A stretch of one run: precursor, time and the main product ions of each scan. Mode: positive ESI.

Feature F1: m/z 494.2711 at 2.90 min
strong (>30%): 494.2676
medium (5-30%): 151.0346 289.1629 295.0859 313.0945 344.1120 377.1768 398.1159 439.1526 463.5635 483.2910 483.7802 484.7543 491.2661 491.7600 492.2612
weak (<5%): 99.0369 184.0872 210.1157 254.1376 268.1618 291.9232 327.1225 329.1711 329.2155 434.1619 440.6881 492.7217

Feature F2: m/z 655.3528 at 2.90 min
strong (>30%): 337.1010 338.1067 655.3555
medium (5-30%): 133.0847 177.1128 201.0553 209.1165 223.0887 246.8729 282.1528 337.1991 348.1193 378.0897 407.0756 409.9094 419.0235 437.2382 437.7316 463.2438 532.8705 637.1104 637.6737 644.3697 649.2678 652.3524 652.8837 653.3360 653.8416

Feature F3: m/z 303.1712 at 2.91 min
strong (>30%): 180.0991
medium (5-30%): 124.0716 166.9404 178.9447 181.1059 185.1052 223.0596 239.0509 244.1522 247.0902 252.0676 261.0428 263.0563 264.0510 267.1477 271.0153 276.1461 285.0682 285.1863 286.2134 301.2641 303.1728
weak (<5%): 169.0047 212.9545 214.0909 219.1143 240.1101 242.0233

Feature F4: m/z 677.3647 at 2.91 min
strong (>30%): 365.1341 677.3638
medium (5-30%): 89.0551 133.0855 155.0918 166.0869 177.1075 221.1409 249.1455 315.1396 317.7266 338.6876 339.2581 400.0559 403.1442 422.1946 426.1211 457.5154 463.2574 487.1392 550.5808 578.4648 623.1521 652.6686 668.3805 674.1967 674.4028 674.8800

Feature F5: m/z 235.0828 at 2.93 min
strong (>30%): 233.0775 235.0820
medium (5-30%): 140.0360 150.0635 225.0746 233.1564
weak (<5%): 210.9551

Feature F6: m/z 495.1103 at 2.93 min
strong (>30%): 285.0648 303.0327 459.1314
medium (5-30%): 102.0617 105.0328 160.9931 179.0050 197.0115 215.0255 233.0804 249.0423 267.0512 268.0557 285.0229 287.0223 301.0964 304.0386 305.0260 311.0773 319.1095 329.0918 366.1665 389.0966 460.1352 479.2425 493.1686 493.2820 495.1039

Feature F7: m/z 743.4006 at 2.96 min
strong (>30%): 743.4014
medium (5-30%): 123.0822 133.0804 169.0941 173.0232 178.1131 186.0838 245.1537 350.0882 387.1891 409.0907 463.9527 469.2831 539.3107 569.6434 583.0930 585.0510 592.5906 606.4965 615.0907 666.1539 684.9984 706.9799 732.9232 740.3904 740.9257 741.3767 741.4277

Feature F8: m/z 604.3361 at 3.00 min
strong (>30%): 604.3373
medium (5-30%): 117.0305 167.0656 171.0928 233.0685 241.1549 281.1902 291.1693 356.2151 365.1303 384.1325 397.1561 403.1745 431.2578 471.0575 475.9983 478.1676 479.0955 486.2007 495.0094 516.2432 521.1208 523.1591 525.2054 544.0089 561.1414 592.2686 601.8724

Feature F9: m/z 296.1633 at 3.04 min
strong (>30%): 124.0709 125.0807 126.0898 267.1566 285.1593 296.1642
medium (5-30%): 83.0796 121.0798 123.0351 141.9564 163.0386 169.9156 180.0988 195.0977 195.1369 211.1118 212.0505 213.1324 225.1269 249.0455 251.1447 265.1312 272.9246 273.1562 278.1548 280.1959 283.1391 286.1688

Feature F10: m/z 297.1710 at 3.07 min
strong (>30%): 125.0795 126.0885
medium (5-30%): 83.0797 99.0410 124.0726 127.0883 149.0937 151.0597 164.1149 177.8607 178.9966 204.1146 209.1054 211.0932 231.0333 252.2078 255.1433 263.0493 266.1379 267.1509 268.7000 270.1407 271.1465 281.2221 283.1452 285.1597 295.1399 297.1739

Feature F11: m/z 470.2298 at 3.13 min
strong (>30%): 345.1456 470.2268
medium (5-30%): 148.0385 187.1020 197.1317 199.1182 333.1331 346.1472 349.1816 376.4507 394.3067 409.2199 426.8083 467.2089 467.2645 468.1558
weak (<5%): 105.0291 124.0725 182.0782 284.1757 307.1614 319.0055 367.2715 384.1598 445.1450 452.3392 461.2964 468.2253

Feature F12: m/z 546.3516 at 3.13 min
strong (>30%): 546.3492
medium (5-30%): 121.0623 204.0949 235.1306 246.9773 294.1759 310.7809 326.8937 328.1262 330.1221 337.1035 338.1158 345.8670 378.1645 388.2441 389.0494 399.6612 417.1213 417.1600 430.1140 436.0465 467.1513 487.1880 490.0360 492.3285 493.3512 528.1442 528.3472

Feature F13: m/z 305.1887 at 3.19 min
strong (>30%): 180.0963
medium (5-30%): 127.0905 171.0115 181.0766 181.1019 182.1018 195.9461 249.9865 273.0995 275.1307 283.0219 303.1917
weak (<5%): 147.1161 172.0124 178.9412 180.0603 219.1589 254.0023 267.1145 294.0188 301.8945

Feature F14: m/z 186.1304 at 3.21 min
strong (>30%): 145.1028 163.1108 164.1136
medium (5-30%): 75.0209 102.9691 117.0805 127.0896 139.1095 141.0659 143.9938 144.9486 144.9824 146.9920 159.0404 174.9684 181.1227
weak (<5%): 161.0966

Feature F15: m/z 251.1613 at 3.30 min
strong (>30%): 251.1615
medium (5-30%): 85.0245 110.1024 135.9990 154.0504 189.0696 229.0655 233.1572 233.8954
weak (<5%): 154.1497 158.1622 159.1122 166.9802 173.1134 191.0759 205.0272

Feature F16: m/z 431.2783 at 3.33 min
strong (>30%): 429.2632 431.2805
medium (5-30%): 207.1112 211.0749 243.0592 298.1619 319.1588 322.6690 338.2469 368.8889
weak (<5%): 120.0085 185.1179 224.9937 244.1351 253.1924 271.0772 289.1821 332.0727 344.0753 353.2166 355.2497 363.0616 384.1757 389.0600 412.1613 428.3222

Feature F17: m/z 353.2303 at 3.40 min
strong (>30%): 353.2274
medium (5-30%): 351.2105
weak (<5%): 86.0916 95.0824 161.1307 180.1329 205.1201 222.1126 234.1187 237.9333 242.1204 253.0812 254.9633 255.2144 270.1106 279.1633 291.1839 295.0539 295.2197 315.9908 317.0504 323.1443 331.0656 333.0842 333.1680 334.1673 336.2154 351.1775

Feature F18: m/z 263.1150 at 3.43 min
strong (>30%): 261.1096
medium (5-30%): 263.1155

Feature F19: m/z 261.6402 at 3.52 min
strong (>30%): 223.1185 241.1262
medium (5-30%): 125.0722 166.0700 194.0918 196.0964 209.1230 211.1504 215.0292 222.1041 231.1144 236.9725 239.1133 240.1147 249.1253 249.9382 250.1301 250.9344 259.9638

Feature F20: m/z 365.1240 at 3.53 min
strong (>30%): 131.0827 149.1307 150.1401 184.0979 231.0213 270.2713 271.1116 279.2336 303.2327 319.2222 333.0515 335.0984 358.6792 363.2419
medium (5-30%): 83.0808 196.9002 305.2136 305.2427 317.2206 319.1508 331.1876 338.2374 339.1566

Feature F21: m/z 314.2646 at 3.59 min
strong (>30%): 149.0567
medium (5-30%): 99.0758 103.0365 150.0602 151.1073 153.1258 194.0929 194.9881 213.1494 215.1754 223.0360 237.1859 249.2162 263.1586 266.2227 267.0635 275.9360 278.1911 285.1268 296.2373 296.2609 301.0809 307.9644 312.1922 312.2503

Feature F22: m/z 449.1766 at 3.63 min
strong (>30%): 449.1774
medium (5-30%): 86.0957 97.0942 139.1132 163.0778 171.0275 187.1158 199.1466 231.0328 233.0915 293.1134 293.8761 333.0935 335.2896 363.0631 379.1296 389.1661 394.0111 408.0575 408.0908 414.8497 418.4477 420.8543 429.3137 431.3248 446.3171 447.2525 447.2827

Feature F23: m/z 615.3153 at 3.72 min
strong (>30%): 313.1510 325.1535 615.3228
medium (5-30%): 181.1215 188.0703 190.0789 202.0803 254.1450 276.1519 282.9572 303.1725 314.1614 326.1513 331.9526 337.1028 354.0041 368.1584 447.2336 452.9438 469.0560 490.2272 491.2336 522.1331 525.0251 549.2530 580.7878 587.7388 613.3816

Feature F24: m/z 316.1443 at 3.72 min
strong (>30%): 149.0566
medium (5-30%): 148.9956 150.0604 180.1013 181.1078 204.0255 240.0550 303.1631
weak (<5%): 161.1286 200.1108 203.1048 218.0675 237.1796 241.0526 258.0648

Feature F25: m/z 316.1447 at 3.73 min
strong (>30%): 149.0564 180.1003
medium (5-30%): 105.0286 113.0941 117.9912 124.0728 140.1013 150.0663 166.0869 181.1033 203.0205 209.0593 213.0068 222.0376 239.1079 263.0522 263.1458 264.1472 280.2604 299.1985 303.0591 303.1775
weak (<5%): 164.1120 178.9821 212.0418 229.1000 232.9269 266.9988

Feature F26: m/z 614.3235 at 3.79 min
strong (>30%): 180.0998 202.0853 303.1711 313.1515 315.1643 325.1532
medium (5-30%): 173.0793 178.0642 225.1559 254.1693 281.1693 304.1554 305.1856 314.1557 326.1127 326.1590 327.1749 337.1006 349.1559 367.1576 454.2016 508.2363 510.2315 521.1927 539.1828 540.7452 611.2622 612.3226

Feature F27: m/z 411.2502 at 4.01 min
strong (>30%): 411.2545
medium (5-30%): 82.9383 85.0244 101.0564 119.0836 133.0632 135.0688 151.0086 151.0719 181.0629 197.0113 214.1121 233.0167 254.0401 257.2272 260.1059 297.9937 311.1546 313.2230 331.2266 333.0478 351.2178 369.1590 371.2102 372.1395 375.1816 403.7278 409.2459

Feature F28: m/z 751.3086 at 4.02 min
strong (>30%): 437.1933 438.1992
medium (5-30%): 439.1996

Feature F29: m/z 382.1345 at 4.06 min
strong (>30%): 149.1356 213.0303 317.3010 317.7329 380.2811 382.1364
medium (5-30%): 99.9842 158.9942 213.0563 229.0724 259.0822 275.1998 295.2549 302.2553 312.0869 347.2928 359.1735 364.1929 365.3250

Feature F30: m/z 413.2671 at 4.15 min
strong (>30%): 149.0540 397.3110 413.2693
medium (5-30%): 101.0686 119.0845 126.1172 134.0994 135.1132 179.0001 183.0772 201.1653 213.1629 228.0989 238.9954 247.0986 270.1935 275.2166 281.0166 283.0225 299.1470 337.2153 337.2587 340.6898 355.2684 356.2643 357.2760 364.1905 368.2492

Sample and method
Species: Homo sapiens
Instrument: maXis
Study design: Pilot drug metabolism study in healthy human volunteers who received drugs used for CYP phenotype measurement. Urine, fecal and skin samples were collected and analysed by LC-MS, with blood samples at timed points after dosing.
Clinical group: healthy
Material: feces
Project: DrugMetabolism
Keywords: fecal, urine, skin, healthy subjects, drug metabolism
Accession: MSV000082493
